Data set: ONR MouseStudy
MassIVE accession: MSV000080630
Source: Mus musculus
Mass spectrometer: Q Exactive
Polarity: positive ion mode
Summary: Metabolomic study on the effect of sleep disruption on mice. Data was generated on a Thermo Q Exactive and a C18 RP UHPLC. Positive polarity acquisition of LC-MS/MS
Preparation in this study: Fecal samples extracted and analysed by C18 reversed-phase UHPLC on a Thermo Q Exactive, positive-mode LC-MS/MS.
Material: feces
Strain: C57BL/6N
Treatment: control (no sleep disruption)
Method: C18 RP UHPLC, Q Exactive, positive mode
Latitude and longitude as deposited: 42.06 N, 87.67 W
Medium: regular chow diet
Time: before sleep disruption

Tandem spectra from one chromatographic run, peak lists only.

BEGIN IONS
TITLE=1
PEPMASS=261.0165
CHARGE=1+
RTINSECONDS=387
107.060 3
128.984 3
152.984 12
156.979 2
170.995 20
176.000 36
177.003 2
184.975 4
194.011 100
195.014 10
202.985 2
210.979 2
219.990 6
238.001 34
END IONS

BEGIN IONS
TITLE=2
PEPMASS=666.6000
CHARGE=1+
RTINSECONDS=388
72.077 3
115.963 4
117.854 3
153.003 13
155.019 20
171.014 100
282.970 3
391.305 19
420.138 4
648.659 3
END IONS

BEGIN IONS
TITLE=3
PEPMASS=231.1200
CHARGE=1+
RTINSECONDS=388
83.061 50
87.019 4
104.046 3
107.060 15
118.949 14
119.957 7
120.949 6
120.965 8
121.973 11
123.972 4
130.025 20
136.960 7
138.960 4
143.981 3
144.989 3
147.951 4
148.087 23
150.066 100
165.962 24
167.962 12
173.030 12
231.124 42
END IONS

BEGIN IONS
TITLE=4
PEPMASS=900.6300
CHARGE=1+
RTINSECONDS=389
91.057 15
105.073 5
147.120 26
197.012 5
213.007 13
214.986 20
217.198 4
229.002 54
240.984 10
247.011 5
254.962 14
254.999 10
267.090 10
281.105 13
297.100 5
299.079 5
325.077 15
409.170 5
433.298 100
434.300 35
509.297 8
579.374 5
END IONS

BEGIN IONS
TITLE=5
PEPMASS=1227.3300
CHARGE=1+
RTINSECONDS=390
73.047 34
91.057 100
93.054 10
149.045 8
167.055 23
227.040 15
285.008 22
286.009 9
287.006 18
299.061 23
300.062 18
301.060 24
355.068 24
356.071 28
357.068 40
358.068 27
359.029 17
359.068 8
360.027 8
361.027 24
362.027 7
431.090 9
END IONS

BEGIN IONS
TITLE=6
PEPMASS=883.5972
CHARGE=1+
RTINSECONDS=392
91.057 7
105.073 9
147.120 29
213.007 23
214.986 23
229.002 60
240.984 11
247.011 11
254.963 12
255.001 8
267.090 12
268.977 7
281.104 8
325.077 31
409.174 8
433.298 100
434.301 26
509.292 8
END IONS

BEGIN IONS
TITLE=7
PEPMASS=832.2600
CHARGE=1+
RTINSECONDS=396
73.047 28
91.057 76
125.856 6
138.942 5
149.045 7
167.056 47
221.084 9
225.043 29
239.095 66
240.096 7
285.009 28
294.277 5
295.105 6
299.062 94
300.062 12
328.892 5
355.071 100
356.069 26
359.030 21
418.997 6
555.997 8
END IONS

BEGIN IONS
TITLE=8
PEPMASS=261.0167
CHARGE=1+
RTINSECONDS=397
81.034 2
107.060 3
128.985 3
152.984 14
156.980 3
170.995 23
176.000 35
178.987 3
184.974 6
194.011 100
195.014 12
201.077 2
202.986 2
214.985 3
217.027 2
219.990 4
238.001 28
END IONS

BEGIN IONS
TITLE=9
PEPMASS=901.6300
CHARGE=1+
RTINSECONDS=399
91.057 16
147.120 22
197.011 5
213.006 17
214.986 26
229.002 63
230.001 8
232.996 5
240.983 6
247.013 6
254.962 8
267.089 8
268.978 6
281.105 12
297.100 13
325.078 6
409.171 4
433.299 100
434.301 33
435.297 5
509.293 8
579.376 6
END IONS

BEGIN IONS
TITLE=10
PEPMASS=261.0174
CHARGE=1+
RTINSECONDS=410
81.033 2
128.984 7
152.001 7
152.985 16
156.979 3
170.995 23
176.000 49
177.005 4
178.987 3
184.975 3
194.011 100
195.015 12
202.097 3
214.986 3
219.991 6
238.000 34
239.005 4
END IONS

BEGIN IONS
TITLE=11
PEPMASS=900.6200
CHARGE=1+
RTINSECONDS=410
73.047 5
91.057 20
147.120 22
197.012 7
213.007 19
214.986 26
229.002 60
230.002 6
240.984 7
247.012 5
254.963 12
254.999 12
267.090 16
281.105 15
283.085 7
297.100 11
325.077 17
339.092 5
409.172 7
433.299 100
434.305 26
579.374 13
END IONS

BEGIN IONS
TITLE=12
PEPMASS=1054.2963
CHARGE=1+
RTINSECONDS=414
73.047 28
91.058 87
91.929 16
149.045 29
167.056 63
221.085 28
225.043 39
226.045 7
239.095 83
240.096 9
281.051 11
285.010 27
299.061 100
344.976 10
355.070 78
356.071 8
359.028 39
429.088 10
648.911 8
713.259 6
721.678 8
749.300 8
END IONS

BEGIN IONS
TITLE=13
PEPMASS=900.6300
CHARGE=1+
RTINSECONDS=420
91.057 18
112.986 5
147.120 26
155.029 5
197.012 7
213.007 19
214.986 24
229.002 74
230.002 5
240.983 6
247.012 8
254.963 16
255.000 6
256.977 6
267.090 17
268.978 6
281.106 8
283.085 10
297.101 7
325.078 10
433.299 100
434.301 26
END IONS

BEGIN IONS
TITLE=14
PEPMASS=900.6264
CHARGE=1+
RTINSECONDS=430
63.026 4
91.057 6
147.120 27
197.011 6
198.991 6
213.006 16
214.986 17
229.002 56
230.002 5
247.011 6
254.963 7
254.999 7
267.090 8
281.105 15
283.083 14
299.078 7
325.078 8
433.299 100
434.300 25
447.343 6
509.295 6
620.995 4
END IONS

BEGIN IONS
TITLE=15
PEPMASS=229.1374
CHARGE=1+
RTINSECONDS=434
83.061 43
87.977 4
90.977 6
104.008 5
107.060 18
118.949 15
119.957 7
120.949 6
120.965 6
121.973 10
130.025 6
136.960 7
147.952 5
148.087 30
149.072 10
150.066 100
162.998 10
165.963 24
167.962 11
189.114 8
190.097 14
212.130 6
END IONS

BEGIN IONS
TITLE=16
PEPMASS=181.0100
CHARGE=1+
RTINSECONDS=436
57.935 4
98.961 9
114.956 4
115.964 3
116.972 100
117.980 3
125.972 6
138.103 6
139.087 2
139.098 4
139.988 85
140.082 5
140.996 19
141.066 3
148.962 6
164.082 5
171.978 4
END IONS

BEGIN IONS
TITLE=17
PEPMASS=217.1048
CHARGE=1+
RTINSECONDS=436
80.948 97
87.977 6
90.977 21
133.930 14
134.072 13
135.066 15
135.092 12
135.927 17
136.087 6
148.087 6
151.941 26
153.937 27
160.087 5
174.103 14
175.085 10
175.098 31
176.082 11
176.119 20
177.101 6
177.115 5
195.002 5
217.105 100
END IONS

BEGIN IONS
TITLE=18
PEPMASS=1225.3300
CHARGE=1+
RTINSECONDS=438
73.047 37
91.057 100
93.054 9
149.045 9
167.055 22
225.044 12
239.095 9
285.008 25
286.009 12
287.007 13
299.062 31
300.062 12
301.058 15
355.071 27
356.071 20
357.069 27
358.069 11
359.028 19
360.029 12
361.028 18
362.026 10
371.101 8
END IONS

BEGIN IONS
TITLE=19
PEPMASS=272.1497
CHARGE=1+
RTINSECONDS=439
59.061 1
64.978 2
66.012 1
72.038 1
91.925 2
124.087 5
125.071 2
133.929 1
135.003 2
148.087 6
149.071 5
162.998 5
190.098 3
230.140 53
231.124 26
231.144 6
232.069 25
232.127 2
272.151 100
END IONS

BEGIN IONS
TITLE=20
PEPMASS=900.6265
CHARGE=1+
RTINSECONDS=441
91.057 13
91.929 5
147.120 21
197.012 11
213.006 18
214.986 15
229.002 51
232.996 6
240.983 5
247.013 6
254.962 12
254.998 4
267.088 5
268.978 5
281.104 11
283.085 5
325.077 11
409.170 4
433.299 100
434.302 23
579.376 4
580.376 6
END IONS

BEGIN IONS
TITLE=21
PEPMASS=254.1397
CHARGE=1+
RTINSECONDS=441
64.978 2
116.995 1
118.972 2
172.087 7
184.889 3
194.054 6
195.013 6
212.041 3
213.115 4
254.140 100
END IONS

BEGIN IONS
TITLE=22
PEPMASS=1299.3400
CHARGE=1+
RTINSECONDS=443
73.047 33
91.057 100
92.057 8
167.056 14
225.043 15
285.009 28
299.062 41
301.059 13
319.260 7
355.070 25
356.073 13
357.069 13
359.029 15
360.030 7
361.027 8
829.919 7
894.486 7
END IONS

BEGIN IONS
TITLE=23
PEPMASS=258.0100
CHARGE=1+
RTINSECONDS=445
80.948 9
87.977 100
90.977 8
104.008 84
105.004 9
107.061 2
124.086 2
147.014 21
148.009 4
190.020 25
END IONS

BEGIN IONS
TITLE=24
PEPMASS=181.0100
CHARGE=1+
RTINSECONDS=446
57.935 4
59.061 3
97.076 3
98.961 9
114.956 4
115.964 3
116.972 100
122.071 3
123.056 2
125.972 5
132.967 2
138.103 8
139.086 3
139.098 6
139.988 88
140.069 2
140.082 9
140.996 18
141.066 4
148.962 6
164.082 6
171.978 4
END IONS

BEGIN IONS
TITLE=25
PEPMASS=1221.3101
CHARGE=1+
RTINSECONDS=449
73.047 59
91.058 100
158.945 6
167.055 35
225.043 29
239.096 10
285.008 55
286.010 7
299.061 67
300.062 10
355.071 77
356.072 23
359.029 47
429.086 22
647.029 6
864.339 7
END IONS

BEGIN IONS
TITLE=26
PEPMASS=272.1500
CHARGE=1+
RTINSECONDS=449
64.978 2
90.977 1
124.087 5
125.070 1
135.003 5
148.087 5
149.071 6
162.998 4
189.113 2
190.098 1
213.115 1
214.097 2
219.229 1
230.140 45
231.123 22
231.143 4
232.069 19
232.127 1
272.150 100
END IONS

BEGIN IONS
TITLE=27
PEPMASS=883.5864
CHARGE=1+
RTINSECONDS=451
69.045 100
91.057 6
114.874 3
147.120 7
158.127 3
197.013 5
214.985 5
227.192 4
229.002 21
230.006 4
247.012 4
254.962 5
267.091 3
356.778 4
433.298 29
434.301 6
521.031 3
END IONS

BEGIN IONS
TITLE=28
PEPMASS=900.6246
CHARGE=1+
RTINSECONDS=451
91.057 8
105.073 6
147.120 20
213.007 13
214.986 15
229.002 53
230.001 5
232.996 5
240.983 7
247.012 5
254.964 14
254.998 12
267.089 7
281.105 8
283.083 6
297.099 6
307.212 6
325.077 7
339.095 6
409.170 5
433.299 100
434.301 23
END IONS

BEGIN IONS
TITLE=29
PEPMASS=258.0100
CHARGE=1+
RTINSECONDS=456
80.948 11
87.977 100
90.977 5
104.008 80
105.004 9
107.060 2
147.014 17
148.010 4
155.965 5
190.020 21
END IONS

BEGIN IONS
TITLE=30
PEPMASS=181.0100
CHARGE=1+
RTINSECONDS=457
57.935 3
59.061 5
97.076 4
98.961 8
114.956 4
116.972 100
121.065 3
121.076 4
122.071 4
123.055 3
125.972 6
136.086 3
138.102 12
139.087 5
139.098 9
139.988 83
140.082 9
140.996 19
141.066 5
148.962 5
164.082 9
171.978 3
END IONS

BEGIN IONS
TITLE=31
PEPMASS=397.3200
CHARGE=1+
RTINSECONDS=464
321.326 5
379.314 100
380.317 31
397.324 48
END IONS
